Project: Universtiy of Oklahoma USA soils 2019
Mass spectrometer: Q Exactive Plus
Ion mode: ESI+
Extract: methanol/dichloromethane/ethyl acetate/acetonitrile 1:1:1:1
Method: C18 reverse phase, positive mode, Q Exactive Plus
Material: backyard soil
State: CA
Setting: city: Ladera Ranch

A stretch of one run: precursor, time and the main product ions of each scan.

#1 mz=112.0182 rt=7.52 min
mz 89.0024 intens 999
mz 98.0077 intens 538
mz 77.0133 intens 214
mz 112.0182 intens 198
mz 56.9655 intens 77
mz 100.0289 intens 65
mz 97.0100 intens 63
mz 84.0814 intens 45

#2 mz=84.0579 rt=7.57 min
mz 84.0560 intens 999
mz 56.0502 intens 433
mz 75.0955 intens 32
mz 62.0140 intens 29

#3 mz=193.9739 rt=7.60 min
mz 135.0440 intens 999
mz 58.0658 intens 273
mz 107.0494 intens 204

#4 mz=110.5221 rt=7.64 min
mz 87.0044 intens 999
mz 88.0046 intens 358
mz 97.0099 intens 165
mz 77.9993 intens 147
mz 96.0095 intens 112
mz 69.0454 intens 84
mz 99.0139 intens 82
mz 72.9376 intens 75
mz 56.9655 intens 50
mz 90.9481 intens 47
mz 88.0236 intens 47

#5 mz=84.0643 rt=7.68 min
mz 56.0502 intens 999

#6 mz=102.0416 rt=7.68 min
mz 56.9655 intens 999
mz 79.0184 intens 490
mz 88.0236 intens 218
mz 70.0131 intens 119

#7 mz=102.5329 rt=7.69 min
mz 56.9655 intens 999
mz 79.0184 intens 373
mz 88.0234 intens 192
mz 70.0131 intens 97

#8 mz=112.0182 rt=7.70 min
mz 89.0023 intens 999
mz 98.0075 intens 614
mz 112.0185 intens 295
mz 77.0133 intens 155
mz 88.0045 intens 71
mz 56.9655 intens 67
mz 70.0659 intens 58
mz 101.0108 intens 50
mz 100.0293 intens 40

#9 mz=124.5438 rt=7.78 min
mz 83.0608 intens 999
mz 107.0606 intens 296
mz 84.0560 intens 235
mz 84.0446 intens 130

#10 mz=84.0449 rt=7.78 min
mz 84.0448 intens 999
mz 56.0501 intens 187

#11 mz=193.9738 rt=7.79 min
mz 135.0440 intens 999
mz 58.0658 intens 285
mz 107.0494 intens 181

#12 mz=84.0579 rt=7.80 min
mz 84.0560 intens 999
mz 56.0502 intens 494
mz 80.9801 intens 33

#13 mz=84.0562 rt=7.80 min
mz 84.0559 intens 999
mz 56.0502 intens 538

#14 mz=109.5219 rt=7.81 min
mz 87.0044 intens 999
mz 77.9992 intens 148
mz 96.0097 intens 144
mz 98.0136 intens 50
mz 69.0453 intens 47
mz 86.0067 intens 41

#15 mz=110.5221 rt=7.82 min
mz 87.0045 intens 999
mz 88.0046 intens 510
mz 97.0099 intens 290
mz 77.9992 intens 129
mz 69.0453 intens 124
mz 96.0097 intens 119
mz 72.9376 intens 91
mz 90.9480 intens 52
mz 99.0134 intens 49

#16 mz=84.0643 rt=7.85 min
mz 56.0502 intens 999
mz 71.8850 intens 86

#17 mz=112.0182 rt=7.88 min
mz 89.0023 intens 999
mz 98.0076 intens 460
mz 112.0181 intens 308
mz 56.9656 intens 43

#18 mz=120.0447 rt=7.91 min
mz 102.0915 intens 999
mz 120.0445 intens 91
mz 74.0608 intens 50

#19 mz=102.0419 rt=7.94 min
mz 56.9655 intens 999
mz 79.0184 intens 523
mz 88.0235 intens 181
mz 70.0131 intens 127

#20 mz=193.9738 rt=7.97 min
mz 135.0440 intens 999
mz 58.0658 intens 247
mz 107.0493 intens 200
mz 69.9597 intens 90

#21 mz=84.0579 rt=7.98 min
mz 84.0560 intens 999
mz 56.0502 intens 590

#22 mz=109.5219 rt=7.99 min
mz 87.0044 intens 999
mz 77.9991 intens 122
mz 96.0096 intens 93
mz 98.0138 intens 65
mz 69.0453 intens 54
mz 72.9377 intens 51
mz 86.0068 intens 42

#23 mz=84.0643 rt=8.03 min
mz 56.0502 intens 999
mz 71.0663 intens 270
mz 81.0305 intens 68

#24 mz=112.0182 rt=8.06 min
mz 89.0023 intens 999
mz 98.0076 intens 795
mz 112.0182 intens 347
mz 100.0119 intens 125
mz 107.0128 intens 48
mz 101.0110 intens 47
mz 79.9970 intens 46

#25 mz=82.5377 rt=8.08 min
mz 56.0501 intens 999
mz 55.0548 intens 887
mz 62.9443 intens 579

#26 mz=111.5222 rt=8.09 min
mz 88.0046 intens 999
mz 89.0023 intens 484
mz 97.0099 intens 446
mz 98.0076 intens 246
mz 77.0133 intens 55
mz 56.9656 intens 51

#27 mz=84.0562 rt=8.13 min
mz 84.0560 intens 999
mz 56.0502 intens 467

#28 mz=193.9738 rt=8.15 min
mz 135.0440 intens 999
mz 58.0658 intens 266
mz 107.0494 intens 193

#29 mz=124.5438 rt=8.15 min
mz 83.0608 intens 999
mz 107.0606 intens 280
mz 84.0561 intens 217
mz 84.0449 intens 162

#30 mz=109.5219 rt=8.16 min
mz 87.0044 intens 999
mz 77.9992 intens 124
mz 96.0096 intens 122
mz 69.0453 intens 93
mz 98.0138 intens 82
mz 72.9377 intens 47

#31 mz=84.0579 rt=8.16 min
mz 84.0560 intens 999
mz 56.0501 intens 619

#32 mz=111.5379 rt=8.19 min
mz 88.0046 intens 999
mz 89.0023 intens 768
mz 97.0099 intens 562
mz 98.0073 intens 539
mz 70.0656 intens 53

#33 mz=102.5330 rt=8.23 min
mz 56.9655 intens 999
mz 79.0183 intens 339
mz 88.0236 intens 154
mz 70.0131 intens 81

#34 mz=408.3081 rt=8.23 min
mz 250.1768 intens 999
mz 81.0189 intens 948
mz 94.0266 intens 309
mz 221.1743 intens 236
mz 236.1619 intens 202
mz 266.1729 intens 111
mz 164.1043 intens 98
mz 150.0887 intens 91
mz 178.1194 intens 88
mz 108.0422 intens 75
mz 192.1357 intens 71
mz 122.0569 intens 65
mz 344.7811 intens 58
mz 53.9826 intens 56
mz 165.9636 intens 55
mz 255.1132 intens 54
mz 71.9478 intens 49
mz 94.0803 intens 48

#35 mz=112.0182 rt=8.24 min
mz 89.0023 intens 999
mz 98.0075 intens 551
mz 112.0181 intens 279

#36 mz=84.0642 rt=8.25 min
mz 56.0501 intens 999
mz 71.0919 intens 74
mz 58.0273 intens 71

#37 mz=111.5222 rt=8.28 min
mz 88.0046 intens 999
mz 97.0098 intens 622
mz 89.0023 intens 510
mz 98.0076 intens 265

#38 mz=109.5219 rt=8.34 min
mz 87.0044 intens 999
mz 98.0138 intens 166
mz 77.9993 intens 155
mz 96.0095 intens 123
mz 69.0453 intens 120
mz 72.9378 intens 47
mz 89.0087 intens 44
mz 74.9981 intens 44
mz 68.0500 intens 43
mz 67.0548 intens 41

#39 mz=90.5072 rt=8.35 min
mz 72.0813 intens 999
mz 69.4957 intens 530
mz 69.4914 intens 188
mz 50.2755 intens 51
mz 62.9822 intens 49

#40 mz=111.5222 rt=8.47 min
mz 88.0046 intens 999
mz 97.0098 intens 566
mz 89.0023 intens 447
mz 98.0075 intens 266
mz 70.0655 intens 77
mz 78.9995 intens 60
mz 100.0132 intens 51

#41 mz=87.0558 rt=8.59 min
mz 70.0657 intens 999
mz 87.0557 intens 527
mz 59.0613 intens 284

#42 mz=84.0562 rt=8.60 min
mz 84.0560 intens 999
mz 56.0502 intens 407
mz 67.0548 intens 47
mz 57.0536 intens 30
mz 52.8975 intens 27

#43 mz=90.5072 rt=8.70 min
mz 72.0814 intens 999
mz 52.9735 intens 57
mz 72.9468 intens 54

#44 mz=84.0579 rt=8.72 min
mz 84.0560 intens 999
mz 56.0502 intens 425
mz 57.0536 intens 163

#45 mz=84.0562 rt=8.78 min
mz 84.0560 intens 999
mz 56.0503 intens 446
mz 57.0535 intens 168

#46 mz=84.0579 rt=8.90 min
mz 84.0560 intens 999
mz 56.0502 intens 473
mz 57.0535 intens 221

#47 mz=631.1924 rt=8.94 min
mz 91.0578 intens 999
mz 73.0473 intens 466
mz 358.0677 intens 452
mz 357.0674 intens 352
mz 114.0734 intens 325
mz 356.0705 intens 303
mz 225.0425 intens 295
mz 226.0428 intens 253
mz 287.0067 intens 236
mz 374.1005 intens 222
mz 373.1008 intens 209
mz 227.0409 intens 186
mz 355.0690 intens 179
mz 300.0621 intens 178
mz 223.0634 intens 178
mz 285.0101 intens 176
mz 224.0638 intens 173
mz 372.1013 intens 163

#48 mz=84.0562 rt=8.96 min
mz 84.0560 intens 999
mz 56.0502 intens 381
mz 57.0536 intens 289
mz 67.0548 intens 31
mz 62.8941 intens 24

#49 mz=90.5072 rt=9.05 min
mz 72.0813 intens 999
mz 71.8160 intens 66
mz 55.2154 intens 52

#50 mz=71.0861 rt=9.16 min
mz 54.0345 intens 999
mz 58.3222 intens 128
mz 66.5997 intens 119
mz 52.8464 intens 103

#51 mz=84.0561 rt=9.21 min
mz 57.0536 intens 999
mz 84.0560 intens 953
mz 56.0502 intens 739

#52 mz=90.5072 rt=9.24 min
mz 72.0813 intens 999
mz 73.0075 intens 56
mz 52.9529 intens 48

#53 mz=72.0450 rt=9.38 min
mz 55.0549 intens 999
mz 72.0449 intens 631
mz 57.0581 intens 284
mz 55.0186 intens 102

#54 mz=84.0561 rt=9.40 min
mz 57.0535 intens 999
mz 84.0562 intens 650
mz 56.0502 intens 608

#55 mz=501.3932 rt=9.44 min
mz 501.3893 intens 999
mz 160.0755 intens 285
mz 161.0789 intens 244
mz 162.0814 intens 48
mz 178.1051 intens 18
mz 177.1020 intens 16

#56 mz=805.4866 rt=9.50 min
mz 163.1116 intens 999
mz 107.0494 intens 725
mz 415.1745 intens 364
mz 471.2370 intens 228
mz 527.2999 intens 200
mz 83.0496 intens 193
mz 149.0596 intens 191
mz 147.0803 intens 175
mz 563.2264 intens 89
mz 159.0802 intens 66
mz 219.1737 intens 56
mz 619.2888 intens 48

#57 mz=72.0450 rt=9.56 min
mz 55.0550 intens 999
mz 72.0449 intens 537
mz 57.0580 intens 340
mz 55.0185 intens 82
mz 54.0346 intens 49
mz 53.0393 intens 49

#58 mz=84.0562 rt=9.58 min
mz 57.0535 intens 999
mz 56.0502 intens 534
mz 84.0562 intens 490

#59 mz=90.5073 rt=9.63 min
mz 72.0813 intens 999
mz 72.0448 intens 203
mz 59.0373 intens 43

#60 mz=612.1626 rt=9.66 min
mz 299.0611 intens 999
mz 225.0426 intens 914
mz 355.0691 intens 577
mz 91.0578 intens 476
mz 223.0635 intens 361
mz 285.0088 intens 275
mz 297.0823 intens 252
mz 283.0294 intens 247
mz 73.0474 intens 228
mz 227.0221 intens 190
mz 266.9991 intens 186
mz 114.0734 intens 168
mz 268.9774 intens 134
mz 281.0504 intens 124
mz 371.1004 intens 83
mz 373.0787 intens 51
